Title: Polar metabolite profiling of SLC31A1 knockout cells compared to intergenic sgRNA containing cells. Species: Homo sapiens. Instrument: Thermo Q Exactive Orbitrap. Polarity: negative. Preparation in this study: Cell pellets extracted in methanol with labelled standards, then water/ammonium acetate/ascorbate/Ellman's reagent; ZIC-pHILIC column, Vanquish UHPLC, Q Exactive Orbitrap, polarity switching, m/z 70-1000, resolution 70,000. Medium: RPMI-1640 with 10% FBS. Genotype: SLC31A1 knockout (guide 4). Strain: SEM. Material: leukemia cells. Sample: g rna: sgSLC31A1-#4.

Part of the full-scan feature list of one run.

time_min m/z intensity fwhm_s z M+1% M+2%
12.79 269.014 1.8e5 29 - - -
12.79 386.073 1.6e5 36 - - -
12.81 136.994 9.1e5 37 - - -
12.81 151.994 9.0e5 40 - - -
12.81 321.047 7.5e5 47 - - -
12.81 139.994 4.3e5 43 - - -
12.81 154.994 2.2e5 35 - - -
12.83 229.959 5.6e5 65 - - -
12.83 220.046 1.6e5 16 - - -
12.85 108.004 6.9e5 12 - - -
12.85 197.999 4.6e5 41 - - -
12.85 154.003 3.6e5 55 - - -
12.87 116.983 1.2e6 12 - - -
12.87 197.978 1.1e6 45 - - -
12.87 153.990 4.6e5 28 - - -
12.87 356.008 4.1e5 14 - - -
12.87 168.984 3.3e5 76 - - -
12.87 394.063 3.2e5 13 - - -
12.87 417.068 2.3e5 48 - - -
12.87 377.053 1.7e5 49 - - -
12.89 317.052 2.1e6 19 1 14 4
12.89 304.031 1.5e6 12 1 13 -
12.89 458.902 6.0e5 35 1 18 50
12.89 378.049 5.7e5 34 - - -
12.89 257.030 4.5e5 45 - - -
12.89 142.999 4.2e5 12 - - -
12.89 461.057 3.8e5 19 - - -
12.89 171.030 3.7e5 26 - - -
12.89 156.001 2.9e5 41 - - -
12.89 258.025 1.6e5 20 - - -
12.91 127.004 9.3e5 14 - - -
12.91 260.041 8.4e5 14 1 12 -
12.91 99.009 7.8e5 15 - - -
12.91 372.057 7.8e5 14 1 21 -
12.91 197.915 3.9e5 8 - - -
12.91 269.030 2.7e5 22 - - -
12.91 219.968 2.4e5 29 - - -
12.91 154.050 2.0e5 9 - - -
12.91 139.040 1.7e5 12 - - -
12.93 201.004 2.0e6 11 1 8 -
12.93 301.020 1.4e6 57 - - -
12.93 198.063 4.2e5 43 - - -
12.93 405.068 3.3e5 58 - - -
12.93 383.026 2.0e5 14 - - -
12.95 309.046 1.8e6 30 1 12 -
12.95 75.009 6.0e5 5 - - -
12.95 213.004 3.7e5 22 - - -
12.95 124.004 2.0e5 16 - - -
12.97 185.009 4.7e5 16 - - -
12.97 240.015 2.8e5 13 - - -
12.97 396.971 2.2e5 20 - - -
12.99 352.052 7.0e5 34 - - -
12.99 300.036 4.7e5 51 - - -
12.99 384.003 2.5e5 14 - - -
13.01 193.035 3.4e5 27 - - -
13.01 290.052 2.3e5 25 - - -
13.03 265.020 6.1e5 15 1 13 48
13.03 295.031 4.5e5 30 - - -
13.03 271.473 2.0e5 12 - - -
13.05 521.983 1.6e6 13 1 14 -
13.05 543.951 6.0e5 16 1 23 -
13.07 112.988 1.0e6 11 - - -
13.08 145.014 1.6e6 14 1 6 -
13.08 87.009 1.4e6 13 - - -
13.08 75.009 1.2e6 15 - - -
13.08 170.994 6.2e5 11 - - -
13.12 339.057 2.8e5 36 - - -
13.12 252.999 2.2e5 20 - - -
13.12 340.031 2.1e5 18 - - -
13.14 276.073 1.2e6 12 1 11 -
13.14 320.063 6.5e5 13 1 14 -
13.14 477.069 2.8e5 19 - - -
13.16 379.052 4.6e5 53 - - -
13.16 251.041 3.0e5 22 - - -
13.16 506.083 2.3e5 18 - - -
13.18 507.080 8.5e5 15 1 20 -
13.18 371.026 8.2e5 15 - - -
13.18 228.999 3.5e5 18 - - -
13.20 391.052 1.3e6 31 1 16 -
13.20 291.036 7.5e5 102 - - -
13.20 350.036 2.4e5 14 - - -
13.22 250.029 1.9e5 13 - - -
13.24 353.037 6.9e5 15 1 12 -
13.24 177.041 2.9e5 12 - - -
13.28 147.030 1.1e6 54 1 6 -
13.28 254.031 4.1e5 14 - - -
13.30 321.967 2.9e5 26 - - -
13.32 239.020 1.4e6 12 1 13 -
13.32 255.015 1.1e6 12 1 13 -
13.32 233.030 5.9e5 65 - - -
13.32 302.024 1.9e5 18 - - -
13.34 235.010 2.2e6 16 1 8 23
13.34 197.009 1.7e6 14 1 9 -
13.34 211.025 7.0e5 12 - - -
13.34 268.994 3.2e5 12 - - -
13.36 341.015 8.2e5 15 1 14 -
13.36 306.047 7.5e5 14 1 17 -
13.38 232.046 2.0e6 11 1 8 -
13.38 276.036 1.3e6 13 1 9 -
13.38 262.057 1.0e6 13 1 9 -
13.38 203.020 6.0e5 20 - - -
13.38 204.051 4.6e5 12 - - -
13.38 315.000 2.5e5 15 - - -
13.38 322.042 1.7e5 33 - - -
13.38 312.036 1.6e5 73 - - -
13.42 115.040 3.1e5 21 - - -
13.44 205.035 4.3e5 18 - - -
13.44 189.041 3.7e5 14 - - -
13.46 261.025 1.1e6 47 - - -
13.46 215.020 4.6e5 18 - - -
13.46 226.000 3.5e5 16 - - -
13.48 330.047 3.9e5 26 - - -
13.48 369.047 1.8e5 174 - - -
13.50 204.999 1.2e6 14 1 7 -
13.50 378.068 1.7e5 16 - - -
13.52 237.025 2.9e5 15 - - -
13.52 204.015 2.8e5 12 - - -
13.54 169.014 6.5e5 16 - - -
13.54 270.026 6.0e5 15 - - -
13.54 132.030 4.0e5 11 - - -
13.54 267.036 1.7e5 11 - - -
13.56 213.004 8.3e5 12 1 11 -
13.56 403.052 5.1e5 87 1 13 -
13.56 174.041 2.4e5 14 - - -
13.56 218.031 2.2e5 14 - - -
13.58 393.068 9.0e5 15 - - -
13.58 228.999 2.8e5 13 - - -
13.58 146.046 1.7e5 24 - - -
13.59 219.015 7.4e5 15 1 10 -
13.59 247.010 7.1e5 21 1 10 -
13.59 130.015 2.5e5 13 - - -
13.61 347.026 1.1e6 20 1 13 -
13.61 336.057 2.1e5 18 - - -
13.61 292.067 1.8e5 13 - - -
13.63 161.009 1.3e6 14 1 6 -
13.63 359.026 1.1e6 15 1 14 -
13.63 304.031 1.0e6 24 - - -
13.63 201.999 4.2e5 12 - - -
13.63 370.042 3.4e5 18 - - -
13.63 149.009 3.1e5 24 - - -
13.63 142.999 2.0e5 19 - - -
13.63 397.063 1.7e5 21 - - -
13.65 316.031 9.6e5 26 1 11 -
13.65 367.052 5.3e5 27 - - -
13.65 286.021 4.4e5 27 - - -
13.65 272.041 3.1e5 19 - - -
13.65 228.051 2.8e5 18 - - -
13.65 388.052 1.7e5 69 - - -
13.67 174.989 3.3e5 11 - - -
13.69 259.010 6.9e5 14 - - -
13.69 394.063 4.7e5 15 - - -
13.69 350.036 3.2e5 12 - - -
13.69 198.954 2.1e5 333 - - -
13.71 449.058 2.6e5 126 - - -
13.71 262.020 2.5e5 26 - - -
13.71 445.063 2.1e5 98 - - -
13.71 193.036 1.6e5 22 - - -
13.73 407.047 2.8e5 86 - - -
13.73 364.052 2.7e5 20 - - -
13.73 493.065 1.6e5 20 - - -
13.75 187.025 1.4e6 15 1 6 -
13.75 155.035 1.2e6 16 1 8 -
13.75 125.024 9.3e5 19 - - -
13.75 152.035 1.8e5 192 - - -
13.75 376.052 1.6e5 41 - - -
13.77 265.020 2.1e6 13 1 11 -
13.77 210.005 9.7e5 11 1 9 -
13.77 175.025 4.9e5 31 - - -
13.79 199.025 1.3e6 16 1 9 -
13.79 166.015 6.3e5 13 - - -
13.79 251.041 3.2e5 14 - - -
13.81 240.051 1.2e6 12 1 11 -
13.81 342.045 5.0e5 13 - - -
13.81 292.031 3.8e5 16 - - -
13.81 122.025 3.5e5 14 - - -
13.81 110.025 3.2e5 13 - - -
13.81 285.037 3.1e5 15 - - -
13.81 281.051 1.7e5 15 - - -
13.83 284.041 2.0e5 15 - - -
13.83 216.051 1.9e5 14 - - -
13.85 213.052 1.6e5 12 - - -
13.87 287.005 1.5e6 13 1 11 -
13.87 331.031 1.0e6 122 1 14 -
13.87 345.047 5.4e5 72 - - -
13.87 377.037 3.7e5 133 - - -
13.87 189.041 2.9e5 14 - - -
13.89 101.024 5.9e5 13 - - -
13.89 170.994 1.7e5 20 - - -
13.93 343.031 4.9e5 155 1 15 -
13.93 381.032 1.6e5 18 - - -
13.95 323.026 5.3e5 26 - - -
13.95 112.988 2.4e5 14 - - -
13.97 373.042 1.9e6 18 1 15 -
13.97 317.015 5.8e5 18 1 14 -
13.97 217.036 4.1e5 31 - - -
13.97 282.026 3.9e5 14 - - -
13.97 293.015 3.6e5 58 - - -
13.97 383.026 2.6e5 22 - - -
13.97 328.031 2.2e5 78 - - -
13.99 419.047 8.7e5 34 1 20 -
